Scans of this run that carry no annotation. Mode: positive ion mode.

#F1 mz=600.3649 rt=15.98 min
mz:184.0270 int:100
mz:498.3260 int:14
mz:554.3470 int:12
mz:283.9571 int:9
mz:104.1170 int:6
mz:85.9990 int:5
mz:89.1040 int:4
mz:315.9731 int:4
mz:133.0630 int:3

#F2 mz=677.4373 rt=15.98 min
mz:439.1750 int:100
mz:124.9600 int:82
mz:184.0760 int:69
mz:169.0031 int:69
mz:565.3041 int:65
mz:291.2021 int:62
mz:165.0920 int:57
mz:121.1260 int:56
mz:247.1430 int:47
mz:71.0340 int:28
mz:89.0580 int:27
mz:85.0531 int:27
mz:257.1240 int:26
mz:213.0090 int:23
mz:209.0990 int:17
mz:147.1100 int:15
mz:301.1081 int:12
mz:184.9440 int:11
mz:87.0280 int:9
mz:230.9810 int:9
mz:149.0790 int:8
mz:135.1080 int:6
mz:186.0600 int:6
mz:274.9931 int:6
mz:86.1000 int:6
mz:163.0450 int:6
mz:177.1730 int:5
mz:123.1200 int:5
mz:167.0180 int:4
mz:191.0880 int:4
mz:187.0450 int:4
mz:253.0481 int:4
mz:438.6841 int:3
mz:99.0900 int:3
mz:193.2180 int:3
mz:307.0981 int:3

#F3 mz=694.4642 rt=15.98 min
mz:184.1770 int:100
mz:566.5380 int:61
mz:566.1851 int:52
mz:439.1790 int:43
mz:292.3060 int:36
mz:121.1501 int:32
mz:133.0291 int:28
mz:328.2900 int:27
mz:168.9711 int:24
mz:565.2491 int:23
mz:125.0961 int:21
mz:678.4191 int:21
mz:440.2240 int:21
mz:165.1500 int:21
mz:428.3200 int:19
mz:164.7960 int:19
mz:439.5380 int:15
mz:109.1070 int:14
mz:231.1990 int:14
mz:104.0910 int:14
mz:505.4921 int:13
mz:620.4700 int:12
mz:135.1390 int:12
mz:185.1250 int:12
mz:84.9321 int:11
mz:166.0471 int:11
mz:635.5490 int:11
mz:300.9560 int:11
mz:635.2420 int:10
mz:321.9800 int:10
mz:213.1521 int:10
mz:273.1170 int:10
mz:269.1080 int:10
mz:201.0721 int:10
mz:259.1121 int:10
mz:380.1671 int:10

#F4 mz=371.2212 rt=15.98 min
mz:315.2191 int:100
mz:128.9751 int:86
mz:285.0360 int:80
mz:91.0640 int:64
mz:111.0510 int:58
mz:147.0811 int:56
mz:101.0561 int:39
mz:287.1610 int:37
mz:72.9851 int:35
mz:355.0360 int:28
mz:71.0291 int:21
mz:301.0381 int:18
mz:56.9441 int:18
mz:269.0440 int:13
mz:148.9960 int:11
mz:166.9881 int:11
mz:89.0960 int:9
mz:299.0260 int:9
mz:150.9860 int:7
mz:133.0920 int:6
mz:83.0560 int:6
mz:54.9450 int:5
mz:169.1110 int:4
mz:303.0040 int:4
mz:353.2700 int:3
mz:93.0870 int:3
mz:149.9790 int:3
mz:231.0501 int:3
mz:325.1551 int:3
mz:329.1400 int:2
mz:258.9730 int:2
mz:95.0671 int:2
mz:283.0130 int:2
mz:300.0500 int:2
mz:121.0740 int:2

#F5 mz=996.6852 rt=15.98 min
mz:104.0831 int:100
mz:183.9991 int:95
mz:499.2930 int:48
mz:105.1090 int:47
mz:500.3930 int:38
mz:185.9830 int:36
mz:184.9880 int:34
mz:498.3670 int:33
mz:497.3271 int:28
mz:498.7070 int:21
mz:106.1360 int:15
mz:501.3060 int:13
mz:480.4640 int:9
mz:481.3101 int:8
mz:479.4260 int:7
mz:482.2210 int:6
mz:216.0730 int:6
mz:187.0310 int:5
mz:480.1190 int:5
mz:313.2641 int:4
mz:497.7480 int:4
mz:479.0750 int:4
mz:106.9810 int:4
mz:87.0610 int:4
mz:417.3260 int:3
mz:502.0640 int:3
mz:478.2760 int:3
mz:412.7890 int:3
mz:316.1840 int:2
mz:483.5870 int:2
mz:317.3440 int:2
mz:496.3781 int:2
mz:422.3300 int:2

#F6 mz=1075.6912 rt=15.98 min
mz:184.0240 int:100
mz:580.3040 int:27
mz:104.1060 int:26
mz:496.3250 int:25
mz:85.9920 int:6
mz:478.4040 int:5
mz:520.3781 int:3
mz:1075.7070 int:2

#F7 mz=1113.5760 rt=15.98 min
mz:459.2610 int:100
mz:518.3820 int:39
mz:85.9250 int:9
mz:677.0090 int:8
mz:649.9310 int:7
mz:617.8651 int:5
mz:478.4120 int:5
mz:147.0530 int:5
mz:618.5580 int:4
mz:313.1480 int:4
mz:491.8931 int:4
mz:618.2191 int:3
mz:590.0600 int:3
mz:648.9580 int:3
mz:588.8930 int:3
mz:591.9240 int:3
mz:590.8600 int:2
mz:461.1821 int:2
mz:589.6870 int:2
mz:505.7170 int:2

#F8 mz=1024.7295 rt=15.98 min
mz:184.1230 int:100
mz:104.1050 int:44
mz:496.3250 int:38
mz:528.3950 int:23
mz:478.3671 int:9
mz:510.4181 int:5
mz:183.7810 int:4
mz:125.1061 int:4
mz:459.2241 int:4
mz:528.7880 int:4
mz:185.1421 int:3
mz:987.8590 int:3
mz:197.8460 int:3
mz:180.9740 int:2
mz:186.1601 int:2
mz:921.7470 int:2

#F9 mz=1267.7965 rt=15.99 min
mz:104.0561 int:100
mz:184.0000 int:71
mz:497.2910 int:28
mz:496.3071 int:28
mz:478.4170 int:23
mz:105.0560 int:16
mz:1050.6531 int:15
mz:1024.6570 int:12
mz:554.4250 int:10
mz:553.1560 int:9
mz:498.2090 int:9
mz:721.3650 int:8
mz:496.8241 int:8
mz:515.8610 int:8
mz:1063.7980 int:6
mz:282.7640 int:6
mz:663.0311 int:6
mz:198.0191 int:6
mz:755.4720 int:5
mz:518.2780 int:5
mz:657.7001 int:5
mz:555.3401 int:5
mz:693.6230 int:5
mz:548.9900 int:5
mz:125.1430 int:5
mz:971.3970 int:5
mz:960.2181 int:4
mz:397.9600 int:4
mz:313.1480 int:4
mz:360.9630 int:4
mz:328.7410 int:3
mz:327.9320 int:3
mz:865.3531 int:3
mz:1048.9100 int:3
mz:632.0981 int:3
mz:497.8250 int:3

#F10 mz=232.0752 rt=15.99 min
mz:204.0730 int:100
mz:105.0291 int:61
mz:177.0420 int:27
mz:203.1040 int:23
mz:195.0710 int:8
mz:222.1390 int:6
mz:95.0100 int:5
mz:205.0501 int:4
mz:175.9730 int:3
mz:99.0630 int:2

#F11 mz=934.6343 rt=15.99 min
mz:184.0990 int:100
mz:133.1260 int:58
mz:440.4030 int:23
mz:185.1320 int:20
mz:314.7470 int:19
mz:763.2590 int:18
mz:856.7021 int:18
mz:264.1070 int:17
mz:187.1551 int:17
mz:85.9330 int:15
mz:340.2881 int:13
mz:918.3571 int:13
mz:517.2911 int:12
mz:465.8300 int:12
mz:228.1641 int:12
mz:668.2760 int:12
mz:688.5030 int:11
mz:497.3600 int:11
mz:404.3061 int:11
mz:679.3611 int:10
mz:830.5310 int:10
mz:499.3380 int:10
mz:669.6920 int:8
mz:122.0740 int:8
mz:427.0261 int:8
mz:635.4420 int:8
mz:498.3500 int:7
mz:356.6800 int:6
mz:745.3460 int:6
mz:823.4330 int:5
mz:206.1761 int:5

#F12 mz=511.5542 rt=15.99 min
mz:184.0401 int:100
mz:104.1150 int:18
mz:185.0491 int:18
mz:427.7840 int:18
mz:198.1650 int:16
mz:452.2491 int:11
mz:371.7250 int:10
mz:71.0520 int:8
mz:399.6760 int:7
mz:297.2231 int:7
mz:400.1520 int:6
mz:493.3361 int:6
mz:162.9850 int:6
mz:296.3311 int:6
mz:85.0040 int:5
mz:87.0270 int:5
mz:199.0661 int:4
mz:123.0821 int:4
mz:348.2731 int:4
mz:384.7630 int:4
mz:467.2870 int:4
mz:133.1570 int:3
mz:494.2730 int:3
mz:468.1990 int:3
mz:339.2201 int:3
mz:494.6651 int:3
mz:105.0360 int:3
mz:124.9030 int:3
mz:161.0321 int:3
mz:314.3080 int:3
mz:258.0681 int:3
mz:89.1091 int:3
mz:177.0800 int:3
mz:121.1120 int:3
mz:56.9600 int:3
mz:433.3291 int:3

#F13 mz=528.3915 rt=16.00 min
mz:184.0161 int:100
mz:104.1281 int:13
mz:510.4010 int:3
mz:88.9820 int:3
mz:328.1670 int:2
mz:133.1060 int:2

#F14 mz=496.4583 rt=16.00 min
mz:313.3110 int:100
mz:106.0970 int:98
mz:258.1590 int:43
mz:88.9570 int:25
mz:87.0490 int:24
mz:103.8990 int:18
mz:126.0900 int:13
mz:86.0210 int:7
mz:99.8620 int:7
mz:240.2130 int:4
mz:419.2581 int:3
mz:283.3240 int:3
mz:199.1520 int:3
mz:126.8690 int:3
mz:99.1320 int:3
mz:96.9580 int:2

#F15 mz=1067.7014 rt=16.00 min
mz:184.0511 int:100
mz:572.5160 int:50
mz:496.3380 int:50
mz:554.4070 int:14
mz:478.3510 int:13
mz:86.0651 int:12
mz:258.1210 int:3
mz:125.0730 int:2

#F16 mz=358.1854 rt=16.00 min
mz:99.0340 int:100
mz:100.0431 int:37
mz:270.1690 int:15
mz:341.1750 int:8
mz:80.9920 int:6
mz:226.1281 int:6
mz:54.9600 int:6
mz:177.0641 int:5
mz:303.1690 int:5
mz:56.9560 int:5
mz:72.9430 int:4
mz:123.1210 int:4
mz:83.0110 int:4
mz:135.0860 int:4
mz:267.2600 int:3
mz:85.0420 int:3
mz:136.9491 int:3
mz:148.9820 int:3
mz:55.9000 int:3
mz:165.0090 int:3
mz:225.1420 int:3
mz:257.1640 int:3
mz:109.0940 int:2
mz:207.1431 int:2
mz:68.9610 int:2
mz:317.2861 int:2
mz:247.2820 int:2
mz:238.0801 int:2

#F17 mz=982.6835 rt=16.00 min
mz:496.3321 int:100
mz:184.1070 int:81
mz:104.1060 int:50
mz:478.3140 int:21
mz:478.6680 int:8
mz:216.0560 int:6
mz:313.3451 int:5
mz:353.0500 int:5
mz:496.9071 int:4
mz:86.0380 int:4
mz:284.1370 int:4
mz:442.3480 int:4
mz:806.3790 int:4
mz:202.1661 int:3
mz:565.4370 int:3
mz:713.3770 int:3
mz:104.9791 int:3
mz:205.1821 int:3
mz:198.1390 int:3
mz:581.4180 int:2
mz:819.4640 int:2
mz:166.0541 int:2
mz:80.8750 int:2

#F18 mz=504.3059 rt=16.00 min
mz:363.2700 int:100
mz:86.1100 int:73
mz:88.0190 int:43
mz:104.0370 int:40
mz:445.2300 int:36
mz:163.0770 int:25
mz:149.0210 int:20
mz:142.0110 int:18
mz:125.1220 int:18
mz:486.3020 int:17
mz:81.0731 int:16
mz:240.0921 int:16
mz:184.1070 int:16
mz:132.9870 int:15
mz:122.0011 int:12
mz:61.9660 int:12
mz:298.9130 int:10
mz:167.0501 int:10
mz:91.1081 int:10
mz:362.9660 int:10
mz:416.2010 int:10
mz:150.0100 int:10
mz:172.9871 int:10
mz:299.7660 int:9
mz:73.0660 int:9
mz:299.2400 int:9
mz:121.0340 int:9
mz:267.9400 int:9
mz:205.1801 int:9
mz:332.8021 int:8
mz:251.0150 int:8
mz:292.9411 int:8
mz:321.0061 int:8
mz:290.9961 int:7
mz:137.0330 int:7
mz:355.9600 int:7

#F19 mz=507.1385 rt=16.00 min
mz:184.0621 int:100
mz:104.1301 int:77
mz:490.3790 int:18
mz:123.0611 int:15
mz:86.1001 int:9
mz:124.0500 int:4
mz:325.1620 int:3
mz:412.1210 int:3
mz:478.3240 int:3
mz:258.1110 int:3
mz:196.1131 int:2

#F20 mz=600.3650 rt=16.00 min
mz:184.0840 int:100
mz:185.0320 int:22
mz:201.1710 int:15
mz:555.2750 int:13
mz:499.2950 int:10
mz:86.0780 int:5
mz:104.1331 int:5
mz:89.0530 int:5
mz:133.0680 int:5
mz:284.9780 int:4
mz:401.2720 int:4
mz:110.9950 int:4
mz:283.8990 int:3
mz:273.9590 int:3
mz:86.9161 int:2

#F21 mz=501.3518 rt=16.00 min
mz:186.0311 int:100
mz:104.0610 int:80
mz:105.0340 int:65
mz:184.1110 int:46
mz:187.0180 int:42
mz:185.0770 int:42
mz:188.0710 int:32
mz:483.2710 int:17
mz:445.2010 int:17
mz:307.3491 int:14
mz:123.1021 int:11
mz:442.3140 int:10
mz:86.0130 int:9
mz:306.3411 int:9
mz:262.2231 int:9
mz:107.0830 int:8
mz:74.0110 int:8
mz:80.9870 int:8
mz:189.0610 int:7
mz:145.1170 int:7
mz:133.0221 int:7
mz:481.2941 int:6
mz:109.0360 int:6
mz:71.0801 int:6
mz:116.9780 int:6
mz:473.3380 int:6
mz:398.2190 int:6
mz:159.1180 int:6
mz:483.5820 int:6
mz:395.3550 int:5
mz:385.2530 int:5
mz:137.1521 int:5
mz:457.4751 int:5
mz:102.0550 int:4
mz:369.2280 int:4
mz:239.1061 int:4

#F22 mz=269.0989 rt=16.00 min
mz:99.0311 int:100
mz:269.1021 int:98
mz:54.8920 int:30
mz:241.0880 int:23
mz:56.9440 int:7
mz:81.0310 int:5
mz:213.0260 int:5
mz:83.0640 int:5
mz:97.0950 int:5
mz:68.9960 int:5
mz:109.1340 int:4
mz:251.0841 int:3
mz:209.1060 int:3
mz:171.0051 int:2
mz:70.9820 int:2
mz:135.1150 int:2
mz:186.9881 int:2
mz:85.0590 int:2
mz:123.0580 int:2

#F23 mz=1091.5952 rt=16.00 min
mz:184.0160 int:100
mz:104.0680 int:71
mz:496.3180 int:35
mz:497.4271 int:29
mz:498.2070 int:13
mz:185.1700 int:8
mz:478.3391 int:8
mz:444.7990 int:6
mz:479.2850 int:6
mz:86.0090 int:5
mz:498.5310 int:5
mz:677.4680 int:4
mz:837.9070 int:4
mz:572.5001 int:3
mz:598.3701 int:3
mz:692.1780 int:3
mz:394.9840 int:3
mz:480.5510 int:3
mz:428.2550 int:3
mz:985.5910 int:3
mz:519.2690 int:3
mz:278.2050 int:3
mz:411.4010 int:3
mz:186.0590 int:2
mz:105.0860 int:2
mz:141.1390 int:2
mz:549.0060 int:2
mz:499.0521 int:2
mz:551.1670 int:2
mz:478.8950 int:2
mz:314.1410 int:2
mz:665.3820 int:2

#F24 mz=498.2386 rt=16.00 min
mz:185.0990 int:100
mz:186.0170 int:83
mz:184.1060 int:81
mz:480.4310 int:51
mz:315.3281 int:11
mz:421.4141 int:5
mz:314.3230 int:5
mz:313.3330 int:4
mz:258.1891 int:4
mz:260.1790 int:4
mz:259.2090 int:4
mz:478.5020 int:2

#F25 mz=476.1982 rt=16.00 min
mz:86.1090 int:100
mz:420.2440 int:90
mz:87.1080 int:26
mz:162.9671 int:23
mz:125.0360 int:15
mz:419.2600 int:14
mz:184.0910 int:10
mz:181.0421 int:9
mz:202.0820 int:9
mz:284.2540 int:8
mz:71.0920 int:6
mz:163.9691 int:6
mz:123.1281 int:5
mz:81.0190 int:4
mz:240.2000 int:4
mz:95.0940 int:4
mz:285.2520 int:3
mz:56.9050 int:3
mz:182.0721 int:3
mz:284.7340 int:3
mz:185.0100 int:3
mz:109.1071 int:3
mz:102.1100 int:3
mz:239.1120 int:2
mz:338.1151 int:2
mz:126.0380 int:2

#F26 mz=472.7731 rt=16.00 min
mz:363.2310 int:100
mz:307.0550 int:61
mz:419.2170 int:23
mz:251.2220 int:20
mz:73.0141 int:12
mz:358.7780 int:11
mz:378.8430 int:7
mz:91.0130 int:4
mz:356.9340 int:3
mz:250.8760 int:3
mz:304.9960 int:3
mz:436.4970 int:3
mz:409.3021 int:3
mz:216.9720 int:2
mz:425.9960 int:2
mz:382.3570 int:2
mz:319.7610 int:2
mz:318.2921 int:2
mz:397.0340 int:2
mz:202.1251 int:2
mz:311.1010 int:2
mz:204.9140 int:2
mz:348.8911 int:2

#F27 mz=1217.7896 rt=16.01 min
mz:184.0430 int:100
mz:723.5030 int:17
mz:496.2931 int:17
mz:185.0700 int:12
mz:497.3021 int:11
mz:86.0090 int:5
mz:459.3130 int:4
mz:478.3950 int:4
mz:125.1330 int:2

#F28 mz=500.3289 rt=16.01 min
mz:186.1410 int:100
mz:184.1000 int:80
mz:105.1271 int:77
mz:185.0910 int:59
mz:482.3560 int:45
mz:187.0331 int:43
mz:106.0920 int:35
mz:187.9950 int:16
mz:86.1140 int:12
mz:107.1140 int:10
mz:87.1190 int:10
mz:315.1851 int:9
mz:480.4110 int:7
mz:306.2231 int:6
mz:74.0460 int:4
mz:60.0380 int:4
mz:423.2851 int:3
mz:317.3120 int:3
mz:133.0450 int:3
mz:316.2290 int:3
mz:261.2240 int:3
mz:71.0490 int:3
mz:159.0890 int:2
mz:259.9590 int:2
mz:89.0740 int:2
mz:88.0250 int:2
mz:72.8810 int:2
mz:429.3360 int:2
mz:121.0910 int:2
mz:124.9960 int:2

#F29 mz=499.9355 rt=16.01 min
mz:186.0960 int:100
mz:105.1090 int:88
mz:184.0710 int:77
mz:185.0591 int:63
mz:187.0470 int:37
mz:482.4510 int:35
mz:106.1070 int:32
mz:187.9960 int:13
mz:87.0040 int:11
mz:86.0630 int:9
mz:468.4241 int:6
mz:482.0630 int:5
mz:480.4391 int:5
mz:285.2161 int:5
mz:107.1430 int:5
mz:123.0621 int:4
mz:242.8791 int:4
mz:398.1320 int:4
mz:457.3000 int:4
mz:59.9030 int:3
mz:158.9340 int:3
mz:165.0761 int:3
mz:465.3521 int:3
mz:423.2751 int:3
mz:121.0670 int:3
mz:315.0770 int:3
mz:418.9590 int:3
mz:97.0750 int:3
mz:283.3460 int:3
mz:88.0591 int:2
mz:73.0241 int:2
mz:471.9910 int:2
mz:99.1310 int:2

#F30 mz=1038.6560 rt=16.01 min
mz:104.1350 int:100
mz:459.2110 int:49
mz:483.2121 int:36
mz:484.3650 int:25
mz:460.3830 int:22
mz:519.6591 int:13
mz:543.4560 int:10
mz:542.4650 int:10
mz:105.0130 int:9
mz:519.2210 int:7
mz:496.1780 int:6
mz:146.8690 int:6
mz:518.4000 int:6
mz:313.2731 int:5
mz:484.0570 int:5
mz:478.4730 int:5
mz:183.9150 int:4
mz:543.0681 int:4
mz:199.9501 int:3
mz:87.0780 int:3
mz:517.9990 int:3
mz:676.0881 int:3
mz:368.7750 int:3
mz:670.2711 int:3
mz:441.8720 int:3
mz:684.2050 int:2
mz:486.0070 int:2
mz:908.5670 int:2
mz:927.7390 int:2
mz:383.2600 int:2

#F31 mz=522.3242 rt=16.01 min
mz:184.0710 int:100
mz:504.4101 int:6

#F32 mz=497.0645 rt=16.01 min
mz:105.0840 int:100
mz:479.4470 int:66
mz:183.8470 int:38
mz:258.2280 int:12
mz:420.4120 int:8
mz:259.2231 int:6
mz:87.0830 int:6
mz:125.8270 int:5
mz:185.8270 int:5

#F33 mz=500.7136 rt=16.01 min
mz:186.0400 int:100
mz:105.1421 int:98
mz:184.0571 int:88
mz:185.0181 int:79
mz:482.2880 int:48
mz:187.0701 int:47
mz:74.0760 int:36
mz:106.0701 int:35
mz:306.3660 int:32
mz:315.0990 int:13
mz:107.1481 int:11
mz:261.0661 int:9
mz:87.0290 int:9
mz:391.6960 int:8
mz:188.0661 int:8
mz:109.0820 int:8
mz:429.4561 int:8
mz:149.1000 int:8
mz:447.3690 int:8
mz:58.9470 int:7
mz:135.0540 int:6
mz:423.2210 int:6
mz:60.0020 int:6
mz:143.0180 int:6
mz:127.1230 int:6
mz:356.7501 int:6
mz:396.2700 int:5
mz:467.3101 int:5
mz:202.0570 int:5
mz:284.1430 int:5
mz:107.9890 int:5
mz:305.2820 int:5
mz:58.0090 int:4
mz:375.8110 int:4
mz:353.2981 int:4
mz:81.0240 int:4

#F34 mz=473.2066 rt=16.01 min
mz:363.2190 int:100
mz:307.1251 int:41
mz:419.2560 int:16
mz:251.0820 int:9
mz:362.7630 int:2

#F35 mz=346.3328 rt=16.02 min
mz:121.1291 int:100
mz:56.9921 int:99
mz:69.0581 int:94
mz:97.1031 int:91
mz:81.0780 int:91
mz:95.1220 int:89
mz:83.0811 int:84
mz:135.0970 int:79
mz:67.0130 int:62
mz:107.1111 int:45
mz:93.0900 int:43
mz:54.9711 int:41
mz:111.1001 int:39
mz:109.1400 int:37
mz:149.0730 int:36
mz:272.2730 int:35
mz:72.0791 int:33
mz:84.0691 int:32
mz:98.0930 int:31
mz:99.1010 int:29
mz:73.0601 int:28
mz:85.0861 int:27
mz:71.0291 int:27
mz:96.1070 int:27
mz:58.0070 int:27
mz:61.0401 int:26
mz:74.0780 int:26
mz:70.0981 int:24
mz:59.0340 int:24
mz:254.3111 int:24
mz:86.1040 int:22
mz:88.1001 int:21
mz:100.1131 int:19
mz:101.0900 int:18
mz:123.0851 int:18
mz:125.0630 int:17

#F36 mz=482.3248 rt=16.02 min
mz:89.0021 int:100
mz:133.0741 int:91
mz:283.1711 int:65
mz:184.0791 int:60
mz:104.1021 int:52
mz:177.0350 int:37
mz:56.9050 int:25
mz:71.0530 int:24
mz:465.4100 int:19
mz:85.0431 int:18
mz:195.1010 int:9
mz:464.3030 int:9
mz:239.1541 int:6
mz:87.0790 int:6
mz:341.4170 int:5
mz:117.0400 int:4
mz:271.1811 int:4
mz:73.0451 int:3
mz:422.2680 int:3
mz:83.0421 int:3
mz:123.1031 int:3
mz:151.1671 int:3
mz:315.2520 int:3
mz:447.4261 int:2
mz:69.0181 int:2
mz:183.0561 int:2
mz:111.0690 int:2
mz:59.9910 int:2

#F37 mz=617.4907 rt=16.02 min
mz:142.0880 int:100
mz:434.3700 int:58
mz:558.3550 int:39
mz:89.0421 int:37
mz:133.0791 int:31
mz:143.0591 int:19
mz:364.0991 int:14
mz:88.0670 int:13
mz:134.0720 int:13
mz:90.0481 int:11
mz:135.0670 int:10
mz:363.1570 int:10
mz:433.2500 int:8
mz:420.4030 int:8
mz:417.2600 int:7
mz:557.2460 int:7
mz:420.0940 int:6
mz:86.1080 int:5
mz:419.1640 int:5
mz:178.0851 int:5
mz:146.9720 int:5
mz:179.0211 int:5
mz:91.0270 int:5
mz:476.2420 int:4
mz:416.2200 int:4
mz:493.4211 int:4
mz:307.0130 int:4
mz:87.0891 int:3
mz:599.5521 int:3
mz:418.3340 int:3
mz:557.8381 int:3
mz:412.2990 int:3
mz:442.2250 int:3
mz:177.1780 int:2
mz:415.1311 int:2
mz:176.8720 int:2

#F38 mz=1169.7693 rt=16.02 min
mz:183.9970 int:100
mz:104.1360 int:67
mz:459.0921 int:28
mz:674.4210 int:20
mz:86.0550 int:20
mz:615.2681 int:19
mz:460.3701 int:16
mz:518.3150 int:11
mz:786.0050 int:11
mz:614.3460 int:10
mz:261.9950 int:10
mz:527.2510 int:9
mz:519.2810 int:9
mz:414.8891 int:8
mz:890.3611 int:8
mz:574.3200 int:7
mz:502.4871 int:7
mz:611.3440 int:7
mz:591.2341 int:7
mz:485.2751 int:7
mz:340.1720 int:6
mz:685.5870 int:6
mz:962.5370 int:6
mz:456.3000 int:6
mz:281.0080 int:6
mz:201.0951 int:6
mz:681.2600 int:5
mz:810.4830 int:5
mz:235.1480 int:5
mz:99.0580 int:5
mz:491.5220 int:5
mz:583.5420 int:5
mz:453.1551 int:5
mz:845.1540 int:4
mz:1031.6160 int:4
mz:658.2880 int:4

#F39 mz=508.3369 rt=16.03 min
mz:466.2631 int:100
mz:346.3000 int:89
mz:184.1230 int:86
mz:104.0320 int:64
mz:164.0041 int:39
mz:120.9140 int:26
mz:185.0421 int:23
mz:491.3340 int:23
mz:105.0400 int:17
mz:368.2420 int:9
mz:89.0550 int:8
mz:123.0440 int:7
mz:86.1060 int:6
mz:133.0570 int:4
mz:466.9441 int:4
mz:456.1840 int:4
mz:473.3440 int:3
mz:326.2080 int:3
mz:71.0240 int:3
mz:202.1730 int:3
mz:145.8970 int:3
mz:258.1860 int:3
mz:125.0910 int:3
mz:453.2330 int:3
mz:146.9091 int:2
mz:177.1601 int:2
mz:299.2860 int:2
mz:195.1770 int:2
mz:124.0751 int:2
mz:455.2301 int:2
mz:109.0190 int:2
mz:345.7451 int:2

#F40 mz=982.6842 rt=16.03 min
mz:104.0201 int:100
mz:459.1391 int:75
mz:518.4370 int:64
mz:497.4390 int:50
mz:184.1801 int:46
mz:496.4980 int:44
mz:478.3300 int:36
mz:479.1451 int:25
mz:496.0981 int:23
mz:498.3721 int:16
mz:407.2201 int:15
mz:516.3850 int:15
mz:632.1310 int:15
mz:716.5310 int:15
mz:912.7860 int:15
mz:185.0020 int:15
mz:484.8931 int:14
mz:202.1980 int:12
mz:584.5760 int:12
mz:539.6291 int:12
mz:340.3430 int:12
mz:228.1631 int:11
mz:361.1460 int:11
mz:183.8460 int:11
mz:428.2851 int:11
mz:614.0990 int:11
mz:149.1131 int:10
mz:879.3480 int:10
mz:564.6930 int:10
mz:544.4241 int:10
mz:846.5490 int:10
mz:461.0770 int:9
mz:488.0830 int:9
mz:281.0720 int:9
mz:964.8290 int:9
mz:751.7940 int:9

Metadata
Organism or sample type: Homo sapiens
MS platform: Orbitrap Eclipse
Sample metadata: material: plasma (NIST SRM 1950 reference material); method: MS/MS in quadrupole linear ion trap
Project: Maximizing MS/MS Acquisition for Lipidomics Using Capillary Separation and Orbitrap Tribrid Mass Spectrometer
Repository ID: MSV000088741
